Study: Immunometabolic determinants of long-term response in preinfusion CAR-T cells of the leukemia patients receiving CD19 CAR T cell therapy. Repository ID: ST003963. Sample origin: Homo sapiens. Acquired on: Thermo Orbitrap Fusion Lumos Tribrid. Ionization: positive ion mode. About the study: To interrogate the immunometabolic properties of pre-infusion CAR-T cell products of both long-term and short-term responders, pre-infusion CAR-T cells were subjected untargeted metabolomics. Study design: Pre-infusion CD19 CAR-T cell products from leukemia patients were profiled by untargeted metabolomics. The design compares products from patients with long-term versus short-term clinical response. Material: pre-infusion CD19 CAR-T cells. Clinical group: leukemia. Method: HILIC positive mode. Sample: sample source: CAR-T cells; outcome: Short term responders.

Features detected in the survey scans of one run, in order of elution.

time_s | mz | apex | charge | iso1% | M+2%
507 | 126.1365 | 5.2e5 | - | - | -
507 | 120.0808 | 1.1e5 | - | - | -
507 | 379.0847 | 1.0e5 | - | - | -
507 | 87.0916 | 4.8e5 | - | - | -
507 | 127.0866 | 3.3e5 | - | - | -
508 | 124.0523 | 5.2e5 | - | - | -
508 | 106.0862 | 1.2e5 | - | - | -
508 | 367.1211 | 1.1e5 | - | - | -
508 | 236.9513 | 1.4e5 | - | - | -
509 | 214.9692 | 1.1e6 | 1 | 4 | -
509 | 406.9493 | 1.3e5 | - | - | -
510 | 334.9282 | 2.0e5 | - | - | -
510 | 384.9674 | 9.8e4 | - | - | -
511 | 122.0812 | 5.8e5 | - | - | -
511 | 123.0553 | 4.9e5 | - | - | -
511 | 247.1290 | 9.8e4 | - | - | -
513 | 392.0343 | 7.5e5 | 1 | 10 | -
513 | 229.2024 | 2.0e5 | - | - | -
513 | 137.0709 | 1.1e5 | - | - | -
513 | 511.9928 | 1.2e5 | - | - | -
513 | 396.9789 | 9.3e4 | - | - | -
514 | 87.0917 | 4.8e5 | - | - | -
514 | 212.0778 | 1.8e5 | - | - | -
514 | 216.9848 | 1.0e5 | - | - | -
514 | 164.9300 | 3.0e5 | - | - | -
514 | 364.0654 | 1.8e5 | - | - | -
514 | 204.0866 | 1.4e5 | - | - | -
515 | 83.0603 | 5.3e5 | - | - | -
515 | 97.0760 | 3.9e5 | - | - | -
515 | 333.0865 | 3.3e5 | 1 | 12 | -
515 | 266.0884 | 1.4e5 | - | - | -
515 | 490.0109 | 1.1e5 | - | - | -
515 | 355.0688 | 1.1e5 | - | - | -
515 | 170.1651 | 8.1e5 | 1 | 12 | -
515 | 349.1176 | 3.8e5 | 1 | 16 | -
516 | 248.1242 | 3.5e5 | - | - | -
516 | 356.9567 | 1.3e5 | - | - | -
516 | 588.1098 | 1.2e5 | - | - | -
516 | 124.0523 | 5.6e5 | - | - | -
516 | 380.1486 | 2.9e5 | 1 | 31 | -
516 | 193.0640 | 1.2e5 | - | - | -
517 | 142.9481 | 1.1e6 | - | - | -
517 | 247.0939 | 7.3e5 | 1 | 14 | -
517 | 262.9069 | 5.0e5 | - | - | -
517 | 186.9933 | 1.4e5 | - | - | -
517 | 372.9789 | 1.1e5 | - | - | -
517 | 137.0707 | 9.5e4 | - | - | -
518 | 210.9931 | 5.8e5 | - | - | -
518 | 83.0603 | 5.1e5 | - | - | -
518 | 167.0896 | 2.8e5 | - | - | -
518 | 382.8658 | 1.4e5 | - | - | -
518 | 166.0674 | 1.0e5 | - | - | -
518 | 324.9283 | 1.0e5 | - | - | -
518 | 229.0038 | 4.0e5 | - | - | -
518 | 97.0760 | 3.6e5 | - | - | -
518 | 80.1309 | 2.9e5 | - | - | -
518 | 205.0037 | 1.3e5 | - | - | -
518 | 488.9656 | 1.1e5 | - | - | -
518 | 229.0200 | 9.6e4 | - | - | -
520 | 228.0198 | 7.6e5 | - | - | -
520 | 347.0251 | 7.5e5 | 1 | 10 | -
520 | 124.0523 | 5.4e5 | - | - | -
520 | 466.9838 | 1.7e5 | - | - | -
520 | 325.0433 | 9.3e5 | 1 | 10 | -
520 | 369.0070 | 6.8e5 | 1 | 11 | -
520 | 96.0443 | 3.5e5 | - | - | -
520 | 162.0761 | 1.5e5 | - | - | -
520 | 97.0283 | 1.3e5 | - | - | -
521 | 206.1023 | 1.1e6 | 1 | 12 | -
521 | 115.0865 | 8.0e5 | - | - | -
521 | 200.0231 | 1.5e5 | - | - | -
521 | 199.9991 | 1.2e5 | - | - | -
521 | 393.1092 | 9.5e4 | - | - | -
521 | 218.1135 | 1.3e5 | - | - | -
522 | 181.0285 | 5.7e5 | 1 | 10 | -
522 | 87.0916 | 5.1e5 | - | - | -
522 | 274.9904 | 4.1e5 | - | - | -
522 | 158.0125 | 2.7e5 | - | - | -
522 | 165.0509 | 2.1e5 | - | - | -
522 | 170.0924 | 1.0e5 | - | - | -
522 | 123.0553 | 5.0e5 | - | - | -
522 | 183.0941 | 2.0e5 | - | - | -
522 | 137.0708 | 1.2e5 | - | - | -
522 | 394.9490 | 1.2e5 | - | - | -
522 | 188.0918 | 1.1e5 | - | - | -
522 | 138.0580 | 1.1e5 | - | - | -
522 | 338.1823 | 9.4e4 | - | - | -
523 | 124.0523 | 5.9e5 | - | - | -
523 | 236.9983 | 4.7e5 | - | - | -
523 | 175.0714 | 1.7e5 | - | - | -
523 | 139.9878 | 1.7e5 | - | - | -
523 | 140.0018 | 8.4e5 | - | - | -
523 | 274.1874 | 2.0e5 | - | - | -
523 | 251.0697 | 1.1e5 | - | - | -
524 | 199.0012 | 9.2e5 | - | - | -
524 | 157.9746 | 2.0e5 | - | - | -
524 | 289.9807 | 1.2e5 | - | - | -
524 | 192.0244 | 4.2e5 | - | - | -
524 | 393.0184 | 2.7e5 | - | - | -
524 | 311.9833 | 2.3e5 | - | - | -
524 | 203.1502 | 2.3e5 | - | - | -
524 | 227.0340 | 1.4e5 | - | - | -
524 | 490.9952 | 1.2e5 | - | - | -
524 | 268.1404 | 1.1e5 | - | - | -
525 | 382.8658 | 1.7e5 | - | - | -
525 | 290.0015 | 1.4e5 | - | - | -
525 | 283.9844 | 1.1e5 | - | - | -
525 | 352.0549 | 9.7e4 | - | - | -
525 | 85.0284 | 9.3e4 | - | - | -
525 | 300.8921 | 9.2e4 | - | - | -
525 | 137.0457 | 9.9e5 | 1 | 6 | -
525 | 346.9102 | 2.0e5 | - | - | -
525 | 149.0575 | 1.3e5 | - | - | -
525 | 381.9611 | 1.2e5 | - | - | -
525 | 131.0338 | 1.1e5 | - | - | -
525 | 240.9251 | 1.1e5 | - | - | -
525 | 496.1076 | 1.1e5 | - | - | -
526 | 324.9282 | 6.9e5 | - | - | -
526 | 330.0732 | 5.2e5 | - | - | -
526 | 380.8580 | 3.6e5 | - | - | -
526 | 422.9049 | 1.7e5 | - | - | -
527 | 123.0552 | 4.5e5 | - | - | -
527 | 170.0423 | 2.7e5 | - | - | -
527 | 428.0173 | 2.1e5 | - | - | -
527 | 330.0406 | 1.8e5 | - | - | -
528 | 358.8761 | 5.1e5 | - | - | -
528 | 563.9134 | 3.7e5 | - | - | -
528 | 188.1758 | 2.7e5 | - | - | -
528 | 465.9366 | 2.6e5 | - | - | -
529 | 253.0085 | 2.1e5 | - | - | -
529 | 97.0284 | 1.4e5 | - | - | -
529 | 196.9611 | 1.4e5 | - | - | -
529 | 450.9259 | 1.3e5 | - | - | -
529 | 352.9490 | 1.0e5 | - | - | -
530 | 98.9841 | 7.3e5 | - | - | -
530 | 87.0917 | 4.6e5 | - | - | -
530 | 556.7931 | 3.7e5 | - | - | -
530 | 476.8271 | 3.7e5 | 1 | 10 | -
530 | 433.8870 | 3.6e5 | - | - | -
530 | 654.7702 | 2.8e5 | 1 | 12 | -
530 | 598.8403 | 2.2e5 | 1 | 17 | -
530 | 364.9673 | 5.9e5 | 1 | 12 | -
530 | 518.8739 | 4.9e5 | 1 | 14 | -
530 | 522.8453 | 3.4e5 | 1 | 14 | -
530 | 353.9208 | 2.0e5 | - | - | -
530 | 462.9442 | 1.9e5 | 1 | 18 | -
530 | 636.7594 | 1.3e5 | - | - | -
530 | 514.8370 | 1.2e5 | - | - | -
530 | 658.7415 | 1.1e5 | - | - | -
530 | 297.9910 | 1.0e5 | - | - | -
530 | 573.8199 | 9.8e4 | - | - | -
530 | 437.9239 | 9.6e4 | - | - | -
531 | 420.8974 | 1.0e6 | 1 | 15 | -
531 | 430.8619 | 4.4e5 | - | - | -
531 | 442.8793 | 3.7e5 | 1 | 12 | -
531 | 396.8609 | 3.5e5 | - | - | -
531 | 460.8244 | 3.3e5 | - | - | -
531 | 578.7753 | 2.7e5 | 1 | 17 | -
531 | 498.8092 | 1.6e5 | - | - | -
531 | 602.8771 | 1.5e5 | 1 | 26 | -
531 | 540.8562 | 1.3e5 | - | - | -
531 | 176.9616 | 1.1e5 | - | - | -
531 | 540.8334 | 1.1e5 | - | - | -
531 | 535.9007 | 1.0e5 | - | - | -
531 | 658.8071 | 1.0e5 | - | - | -
531 | 381.9939 | 9.8e4 | - | - | -
531 | 201.9970 | 9.6e4 | - | - | -
531 | 340.9309 | 4.3e5 | 1 | 9 | -
531 | 414.8845 | 1.8e5 | - | - | -
531 | 316.8948 | 1.3e5 | - | - | -
531 | 382.9779 | 1.3e5 | - | - | -
531 | 418.8427 | 9.6e4 | - | - | -
532 | 96.0443 | 3.7e5 | - | - | -
532 | 391.8843 | 1.3e5 | - | - | -
533 | 386.9493 | 2.7e5 | - | - | -
533 | 448.8347 | 1.2e5 | - | - | -
533 | 222.9799 | 1.3e5 | - | - | -
534 | 362.9129 | 1.1e5 | - | - | -
534 | 484.9261 | 9.2e4 | - | - | -
535 | 332.8850 | 2.7e5 | - | - | -
535 | 188.1395 | 2.0e5 | - | - | -
535 | 124.0523 | 6.6e5 | - | - | -
535 | 204.0866 | 1.1e5 | - | - | -
536 | 83.0603 | 5.2e5 | - | - | -
536 | 130.1590 | 8.9e5 | - | - | -
536 | 219.0976 | 2.0e5 | - | - | -
536 | 404.9600 | 1.1e5 | - | - | -
537 | 346.0095 | 1.3e5 | - | - | -
537 | 452.8439 | 9.9e4 | - | - | -
538 | 293.0981 | 8.3e5 | 1 | 11 | -
538 | 346.0411 | 7.0e5 | 1 | 10 | -
538 | 134.0447 | 6.6e5 | - | - | -
538 | 249.1082 | 1.7e5 | - | - | -
538 | 346.9100 | 1.3e5 | - | - | -
538 | 246.1813 | 1.1e5 | - | - | -
538 | 112.0505 | 6.6e5 | - | - | -
538 | 369.2496 | 1.2e5 | - | - | -
538 | 368.0229 | 1.1e5 | - | - | -
539 | 470.8165 | 9.2e4 | - | - | -
539 | 350.8577 | 2.0e5 | - | - | -
